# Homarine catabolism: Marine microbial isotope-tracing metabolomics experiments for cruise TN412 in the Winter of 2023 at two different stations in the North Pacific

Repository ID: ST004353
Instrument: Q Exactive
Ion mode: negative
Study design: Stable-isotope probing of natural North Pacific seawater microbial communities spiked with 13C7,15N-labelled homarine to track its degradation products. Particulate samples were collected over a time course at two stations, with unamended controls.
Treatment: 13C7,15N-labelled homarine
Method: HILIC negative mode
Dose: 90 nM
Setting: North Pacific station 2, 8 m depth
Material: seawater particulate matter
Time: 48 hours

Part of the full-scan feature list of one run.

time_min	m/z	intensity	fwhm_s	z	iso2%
20.38	190.062	5.4e4	19	-	-
20.42	61.001	2.6e5	7	-	-
20.49	117.020	1.1e5	9	-	-
20.49	211.074	4.4e4	14	-	-
20.52	245.914	5.1e4	12	-	-
20.55	61.017	3.3e5	6	-	-
20.57	138.030	1.6e5	42	-	-
20.59	61.027	6.9e4	51	-	-
20.60	123.055	4.5e5	4	1	-
20.60	127.050	1.5e5	35	-	-
20.60	80.916	7.3e4	59	-	-
20.60	115.050	5.8e4	18	-	-
20.60	122.024	5.1e4	16	-	-
20.60	178.073	4.8e4	11	-	-
20.60	80.000	4.6e4	7	-	-
20.60	280.906	4.5e4	28	-	-
20.62	140.046	2.0e5	34	-	-
20.62	94.040	1.0e5	20	-	-
20.62	83.032	5.4e4	23	-	-
20.62	102.055	4.4e4	34	-	-
20.63	204.089	9.4e4	7	-	-
20.63	117.045	9.0e4	35	-	-
20.63	119.048	6.2e4	30	-	-
20.63	96.032	5.9e4	33	-	-
20.63	207.088	5.8e4	59	-	-
20.63	242.105	4.9e4	7	-	-
20.63	121.003	4.2e4	13	-	-
20.63	148.070	4.2e4	5	-	-
20.63	102.019	4.2e4	7	-	-
20.65	243.100	6.1e4	32	-	-
20.65	261.913	5.5e4	6	-	-
20.65	139.062	4.8e4	24	-	-
20.66	207.953	5.7e4	37	-	-
20.66	220.916	4.6e4	6	-	-
20.68	199.073	6.0e4	100	-	-
20.68	255.100	5.5e4	43	-	-
20.68	64.005	4.8e4	15	-	-
20.68	227.069	4.6e4	6	-	-
20.69	237.089	5.6e4	30	-	-
20.69	151.070	5.4e4	24	-	-
20.71	141.066	5.2e4	26	-	-
20.71	180.041	5.1e4	28	-	-
20.73	133.059	1.4e5	30	-	-
20.73	213.089	7.7e4	6	-	-
20.73	115.014	7.7e4	27	-	-
20.73	148.062	6.3e4	29	-	-
20.73	239.105	6.0e4	25	-	-
20.73	125.071	5.9e4	23	-	-
20.73	215.094	5.4e4	27	-	-
20.73	127.014	5.0e4	39	-	-
20.73	230.068	4.7e4	24	-	-
20.74	135.030	1.5e5	61	-	-
20.74	154.061	9.9e4	19	-	-
20.74	147.056	7.6e4	26	-	-
20.74	119.035	7.2e4	31	-	-
20.74	118.004	7.2e4	19	-	-
20.74	121.059	6.6e4	45	-	-
20.74	137.071	5.6e4	19	-	-
20.74	181.073	5.0e4	32	-	-
20.74	123.067	4.9e4	38	-	-
20.74	168.077	4.8e4	23	-	-
20.74	206.068	4.6e4	26	-	-
20.74	176.065	4.3e4	44	-	-
20.76	94.004	1.7e5	34	-	-
20.76	188.094	5.5e4	26	-	-
20.76	182.047	4.4e4	17	-	-
20.76	194.057	4.2e4	7	-	-
20.77	136.014	6.3e4	68	-	-
20.77	111.936	6.2e4	28	-	-
20.77	170.047	6.1e4	29	-	-
20.77	131.043	5.3e4	28	-	-
20.77	121.003	5.0e4	7	-	-
20.77	187.073	4.9e4	19	-	-
20.77	186.067	4.3e4	39	-	-
20.79	134.071	1.9e5	25	-	-
20.79	117.020	1.4e5	28	-	-
20.79	179.057	1.4e5	25	-	-
20.79	160.062	1.2e5	26	-	-
20.79	165.077	1.1e5	69	-	-
20.79	214.081	1.1e5	5	-	-
20.79	100.003	7.5e4	70	-	-
20.79	164.057	6.6e4	24	-	-
20.79	93.028	6.3e4	30	-	-
20.79	149.082	6.2e4	14	-	-
20.79	131.060	5.9e4	11	-	-
20.79	240.089	4.4e4	40	-	-
20.79	126.019	4.3e4	10	-	-
20.80	121.040	4.1e5	71	-	-
20.80	97.040	3.5e5	69	-	-
20.80	149.046	3.3e5	69	-	-
20.80	111.019	3.2e5	70	-	-
20.80	108.056	2.0e5	70	-	-
20.80	135.067	1.2e5	33	-	-
20.80	112.051	6.4e4	38	-	-
20.80	160.070	5.6e4	38	-	-
20.80	106.016	5.0e4	7	-	-
20.80	112.003	4.9e4	40	-	-
20.80	215.069	4.5e4	29	-	-
20.82	159.031	1.1e5	21	-	-
20.82	109.941	1.1e5	116	-	-
20.82	96.019	6.1e4	9	-	-
20.82	69.016	5.6e4	17	-	-
20.83	144.056	2.9e5	71	-	-
20.83	73.016	2.8e5	24	-	-
20.83	96.056	2.3e5	68	-	-
20.83	108.039	1.5e5	23	-	-
20.83	115.029	1.4e5	14	-	-
20.83	147.030	1.3e5	29	-	-
20.83	92.049	1.2e5	158	-	-
20.83	210.059	1.2e5	29	-	-
20.83	135.019	1.2e5	13	-	-
20.83	185.083	1.1e5	16	-	-
20.83	228.089	1.1e5	28	-	-
20.83	97.003	1.1e5	28	-	-
20.83	143.035	1.0e5	28	-	-
20.83	149.035	9.6e4	17	-	-
20.83	230.105	9.0e4	22	-	-
20.83	155.036	8.9e4	25	-	-
20.83	217.073	8.3e4	13	-	-
20.83	241.084	7.0e4	20	-	-
20.83	109.003	6.6e4	20	-	-
20.83	146.046	6.5e4	38	-	-
20.83	124.014	6.4e4	22	-	-
20.83	178.073	6.4e4	11	-	-
20.83	246.100	5.6e4	29	-	-
20.83	269.116	5.1e4	6	-	-
20.83	103.029	5.1e4	29	-	-
20.83	163.051	4.9e4	9	-	-
20.83	68.024	4.8e4	26	-	-
20.83	192.077	4.7e4	69	-	-
20.83	152.082	4.5e4	15	-	-
20.85	122.967	1.0e5	7	-	-
20.85	158.054	5.4e4	12	-	-
20.85	144.019	5.2e4	55	-	-
20.85	172.070	4.7e4	19	-	-
20.86	176.082	7.7e4	28	-	-
20.86	99.055	5.9e4	33	-	-
20.86	153.066	5.4e4	24	-	-
20.86	220.084	5.1e4	31	-	-
20.86	244.084	5.1e4	34	-	-
20.86	122.043	4.8e4	10	-	-
20.88	61.001	4.0e5	60	-	-
20.88	61.017	3.8e5	11	-	-
20.88	64.018	4.4e4	9	-	-
20.90	61.018	2.1e5	16	-	-
20.90	61.036	6.7e4	8	-	-
20.90	203.929	4.5e4	7	-	-
20.90	95.979	4.2e4	7	-	-
20.94	189.041	5.6e4	31	-	-
20.96	78.918	5.7e4	42	-	-
20.96	174.974	5.3e4	26	-	-
20.97	156.041	5.6e4	37	-	-
20.99	190.918	4.5e4	46	-	-
21.00	93.019	4.6e4	15	-	-
21.02	140.965	1.3e5	6	-	-
21.02	83.032	4.7e4	7	-	-
21.03	137.940	1.8e5	69	-	-
21.03	226.073	4.5e4	19	-	-
21.03	112.998	4.4e4	25	-	-
21.05	214.081	1.0e5	35	-	-
21.05	61.003	6.4e4	9	-	-
21.07	117.019	7.7e4	4	-	-
21.07	245.914	4.2e4	7	-	-
21.13	107.024	4.3e5	10	-	-
21.13	117.020	1.1e5	7	-	-
21.14	125.071	5.1e4	17	-	-
21.16	61.004	4.7e4	8	-	-
21.17	69.016	4.2e4	11	-	-
21.30	61.004	4.2e4	8	-	-
21.33	117.020	1.0e5	10	-	-
21.36	61.017	2.6e5	13	-	-
21.38	61.001	3.0e5	18	-	-
21.38	249.970	5.1e4	11	-	-
21.39	61.027	6.8e4	20	-	-
21.41	134.981	1.8e5	128	-	-
21.41	191.093	1.2e5	8	-	-
21.41	93.045	9.3e4	6	-	-
21.41	225.089	8.8e4	7	-	-
21.41	192.077	7.5e4	9	-	-
21.41	112.051	6.0e4	12	-	-
21.41	255.100	5.6e4	17	-	-
21.41	215.069	4.5e4	43	-	-
21.41	242.105	4.5e4	20	-	-
21.41	246.100	4.4e4	13	-	-
21.42	116.024	2.8e5	18	-	-
21.42	96.056	2.0e5	8	-	-
21.42	135.055	1.9e5	41	-	-
21.42	120.019	1.7e5	17	-	-
21.42	117.020	1.1e5	5	-	-
21.42	185.083	1.1e5	7	-	-
21.42	108.044	6.8e4	16	-	-
21.42	93.028	6.4e4	16	-	-
21.42	156.041	5.8e4	12	-	-
21.42	61.009	5.4e4	24	-	-
21.42	137.071	4.2e4	14	-	-
21.44	137.940	1.9e5	70	-	-
21.44	240.089	4.7e4	12	-	-
21.47	237.089	5.6e4	8	-	-
21.47	241.084	4.7e4	24	-	-
21.52	274.909	4.6e4	18	-	-
21.53	214.081	8.7e4	22	-	-
21.53	126.019	4.5e4	22	-	-
21.56	90.009	4.3e5	5	-	-
21.56	173.977	4.9e4	16	-	-
21.58	184.937	1.1e5	145	-	-
21.58	215.094	4.9e4	26	-	-
21.58	64.005	4.4e4	24	-	-
21.58	117.928	4.4e4	19	-	-
21.58	280.906	4.3e4	15	-	-
21.58	167.045	4.3e4	7	-	-
21.59	61.017	2.3e5	18	-	-
21.59	158.055	4.3e4	9	-	-
21.61	61.003	1.2e5	5	-	-
21.62	117.020	1.2e5	18	-	-
21.66	61.027	5.9e4	7	-	-
21.67	174.974	4.4e4	23	-	-
21.69	121.028	9.2e4	51	-	-
21.69	211.912	4.6e4	16	-	-
21.69	146.024	4.2e4	17	-	-
21.70	61.017	3.7e5	12	-	-
21.70	213.074	1.3e5	10	-	-
21.70	61.027	8.0e4	20	-	-
21.76	108.019	4.7e5	19	-	-
21.76	123.067	6.3e4	7	-	-
21.76	131.043	5.2e4	44	-	-
21.76	234.100	5.1e4	14	-	-
21.76	112.998	4.7e4	7	-	-
21.78	156.056	1.1e5	65	-	-
21.78	206.068	4.7e4	43	-	-
21.83	120.019	1.7e5	19	-	-
21.83	158.046	1.3e5	23	-	-
21.83	283.265	5.2e4	14	-	-
21.83	237.089	5.2e4	20	-	-
21.83	221.068	5.0e4	12	-	-
21.83	64.018	4.2e4	5	-	-
21.84	145.040	4.2e4	12	-	-
21.86	146.054	8.7e4	54	-	-
21.86	121.028	7.6e4	6	-	-
21.86	112.003	6.7e4	10	-	-
21.86	141.066	6.7e4	32	-	-
21.86	102.019	5.0e4	29	-	-
21.86	186.067	4.5e4	19	-	-
21.87	78.918	5.6e4	11	-	-
21.89	214.080	1.2e5	28	-	-
21.89	124.014	6.1e4	11	-	-
21.90	138.066	3.4e5	67	-	-
21.90	137.035	3.4e5	25	-	-
21.90	177.078	2.8e5	55	-	-
21.90	113.035	2.4e5	25	-	-
21.90	146.071	2.4e5	63	-	-
21.90	108.056	2.3e5	23	-	-
21.90	161.083	1.2e5	22	-	-
21.90	107.037	1.2e5	6	-	-
21.90	133.059	1.1e5	21	-	-
21.90	203.093	8.5e4	60	-	-
21.90	199.062	8.4e4	44	-	-
21.90	218.068	7.3e4	33	-	-
21.90	168.077	7.0e4	32	-	-
21.90	144.019	6.9e4	32	-	-
21.90	243.100	6.3e4	26	-	-
21.90	163.051	5.9e4	18	-	-
21.90	213.088	5.7e4	12	-	-
21.90	160.070	5.3e4	27	-	-
21.90	134.054	5.1e4	23	-	-
21.90	189.041	4.9e4	34	-	-
21.90	174.042	4.8e4	19	-	-
21.90	142.061	4.6e4	10	-	-
21.90	122.043	4.6e4	18	-	-
21.92	98.024	4.6e5	74	-	-
21.92	111.019	3.4e5	20	-	-
21.92	162.078	1.0e5	6	-	-
21.92	199.073	5.7e4	42	-	-
21.92	149.082	5.3e4	26	-	-
21.92	194.057	5.0e4	23	-	-
21.92	152.082	4.6e4	20	-	-
21.93	119.048	4.9e4	68	-	-
21.93	176.065	4.7e4	48	-	-
21.95	64.018	7.5e4	7	-	-
21.95	117.091	5.7e4	65	-	-
21.95	172.070	5.5e4	9	-	-
21.95	153.066	5.1e4	19	-	-
21.97	151.070	4.6e4	21	-	-
22.00	61.115	1.8e5	51	-	-
22.01	73.016	2.1e5	4	-	-
22.01	117.020	1.8e5	19	-	-
22.01	198.078	1.5e5	23	-	-
22.01	134.071	1.5e5	22	-	-
22.01	84.027	1.3e5	21	-	-
22.01	228.089	1.2e5	13	-	-
22.01	183.067	1.1e5	12	-	-
22.01	119.035	8.8e4	45	-	-
22.01	169.051	8.0e4	63	-	-
22.01	93.028	6.9e4	26	-	-
22.01	240.089	6.3e4	10	-	-
22.01	178.073	6.0e4	13	-	-
22.01	136.014	5.3e4	28	-	-
22.01	280.906	4.9e4	7	-	-
22.01	96.027	4.6e4	8	-	-
22.01	112.003	4.4e4	11	-	-
22.03	99.019	3.3e5	94	-	-
22.03	189.078	3.2e5	51	-	-
22.03	186.078	2.9e5	80	-	-
22.03	84.019	2.3e5	25	-	-
22.03	119.060	1.8e5	5	-	-
22.03	190.073	1.7e5	61	-	-
22.03	137.046	1.4e5	24	-	-
22.03	165.078	1.4e5	50	-	-
22.03	160.062	1.4e5	25	-	-
22.03	147.030	1.3e5	6	-	-
22.03	117.045	1.2e5	20	-	-
22.03	135.019	1.1e5	46	-	-
22.03	176.082	1.1e5	5	-	-
22.03	232.084	1.1e5	6	-	-
22.03	115.029	1.1e5	33	-	-
22.03	143.035	9.9e4	20	-	-
22.03	204.089	9.7e4	15	-	-
22.03	196.063	9.6e4	6	-	-
22.03	230.105	9.5e4	44	-	-
22.03	180.077	9.1e4	7	-	-
22.03	108.032	8.1e4	6	-	-
22.03	84.044	7.9e4	25	-	-
22.03	69.016	7.6e4	22	-	-
22.03	103.029	6.7e4	4	-	-
22.03	125.071	6.5e4	23	-	-
22.03	110.037	4.9e4	11	-	-
22.03	131.061	4.9e4	11	-	-
22.03	109.003	4.9e4	19	-	-
22.03	119.043	4.7e4	24	-	-
22.03	80.000	4.5e4	20	-	-
22.03	124.059	4.3e4	21	-	-
22.04	61.002	8.4e4	6	-	-
22.04	131.043	5.8e4	31	-	-
22.04	242.105	4.7e4	19	-	-
22.07	214.081	1.2e5	73	-	-
22.07	63.999	6.9e4	213	-	-
22.07	61.009	4.6e4	10	-	-
22.10	143.107	1.2e5	46	-	-
22.10	139.014	4.3e4	23	-	-
22.12	80.964	3.8e5	59	-	-
22.14	134.054	4.4e4	19	-	-
22.17	61.027	7.0e4	25	-	-
22.17	124.039	5.4e4	62	-	-
22.17	163.051	5.3e4	38	-	-
22.17	255.100	5.0e4	66	-	-
22.17	93.019	4.8e4	12	-	-
22.18	80.024	5.8e4	62	-	-
22.18	139.062	4.9e4	57	-	-
22.20	84.044	8.1e4	26	-	-
22.20	280.906	5.5e4	7	-	-
22.20	117.928	5.4e4	12	-	-
22.20	259.095	4.4e4	19	-	-
22.20	201.089	4.2e4	20	-	-
22.21	135.055	2.4e5	33	-	-
22.21	151.070	4.8e4	30	-	-
22.23	143.045	4.4e4	35	-	-
22.24	241.084	6.8e4	55	-	-
22.24	238.949	5.1e4	99	-	-
22.26	201.078	1.4e5	56	-	-
22.26	96.032	6.3e4	41	-	-
22.26	242.105	6.2e4	37	-	-
22.26	152.082	5.6e4	20	-	-
22.26	218.105	5.0e4	20	-	-
22.26	64.005	5.0e4	14	-	-
22.26	108.027	4.4e4	20	-	-
22.27	187.062	2.7e5	70	-	-
22.27	144.056	2.4e5	53	-	-
22.27	202.073	2.4e5	40	-	-
22.27	174.078	1.2e5	28	-	-
22.27	116.034	7.5e4	56	-	-
22.27	215.094	6.4e4	22	-	-
22.27	230.068	6.3e4	40	-	-
22.27	283.265	6.0e4	30	-	-
22.27	158.055	5.6e4	42	-	-
22.27	194.057	5.3e4	34	-	-
22.29	164.082	1.1e5	24	-	-
22.29	237.089	5.8e4	34	-	-
22.31	246.100	5.6e4	32	-	-
22.31	224.094	4.3e4	6	-	-
22.32	147.056	8.8e4	18	-	-
22.32	239.105	4.5e4	14	-	-
22.34	137.035	3.1e5	47	-	-
22.34	116.024	3.0e5	23	-	-
22.34	172.062	2.5e5	32	-	-
22.34	176.046	1.4e5	21	-	-
22.34	184.062	1.4e5	74	-	-
22.34	142.040	1.4e5	43	-	-
22.34	183.067	1.2e5	23	-	-
22.34	200.057	9.8e4	44	-	-
22.34	144.019	7.4e4	20	-	-
22.34	122.071	7.3e4	17	-	-
22.34	244.084	6.8e4	54	-	-
22.34	131.060	6.1e4	18	-	-
22.34	122.024	5.9e4	52	-	-
22.34	129.045	5.2e4	22	-	-
22.34	119.043	5.1e4	19	-	-
22.34	103.029	4.8e4	18	-	-
22.34	110.071	4.7e4	7	-	-
22.34	149.071	4.3e4	15	-	-
22.34	216.052	4.2e4	7	-	-
22.35	80.964	3.3e5	33	-	-
